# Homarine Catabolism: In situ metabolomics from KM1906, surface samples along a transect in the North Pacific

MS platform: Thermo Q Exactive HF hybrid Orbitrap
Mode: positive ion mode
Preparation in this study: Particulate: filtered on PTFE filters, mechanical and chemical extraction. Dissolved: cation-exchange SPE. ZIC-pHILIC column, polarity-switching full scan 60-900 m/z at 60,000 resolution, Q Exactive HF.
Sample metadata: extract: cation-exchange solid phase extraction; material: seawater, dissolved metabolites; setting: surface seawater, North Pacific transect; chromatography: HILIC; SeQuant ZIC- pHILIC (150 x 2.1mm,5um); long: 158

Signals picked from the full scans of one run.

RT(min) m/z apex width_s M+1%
0.09 86.061 2.3e6 3 -
0.09 144.139 1.9e6 3 -
0.09 102.128 1.3e6 7 -
0.09 142.123 1.3e6 5 -
0.09 90.092 9.4e5 3 -
0.09 86.097 6.2e5 4 -
0.09 126.128 4.1e5 3 -
0.09 84.081 3.8e5 4 -
0.09 98.061 3.8e5 4 -
0.09 128.144 3.0e5 4 -
0.09 73.078 2.8e5 3 -
0.09 198.124 2.5e5 4 -
0.09 95.061 2.3e5 3 -
0.09 118.123 2.3e5 3 -
0.09 227.674 2.2e5 9 -
0.11 89.108 1.0e6 8 -
0.11 234.918 5.8e5 5 -
0.11 168.946 3.9e5 5 -
0.11 274.911 3.2e5 5 -
0.11 139.018 2.7e5 4 -
0.11 340.883 1.8e5 5 -
0.11 318.901 1.5e5 4 -
0.11 68.050 1.3e5 7 -
0.11 380.901 9.9e4 6 -
0.11 93.022 8.8e4 31 -
0.11 127.087 7.6e4 4 -
0.12 128.954 3.3e6 8 -
0.12 144.928 2.0e5 14 -
0.12 296.919 1.4e5 5 -
0.14 87.092 2.9e6 22 4
0.14 132.122 1.3e5 12 -
0.14 133.134 8.9e4 8 -
0.15 75.101 2.1e6 8 1
0.15 324.077 6.1e5 5 6
0.15 397.167 3.2e5 5 -
0.15 369.135 2.7e5 5 -
0.15 438.194 9.5e4 5 -
0.17 284.197 4.5e5 87 -
0.17 339.265 4.1e5 89 22
0.17 520.356 2.1e5 20 30
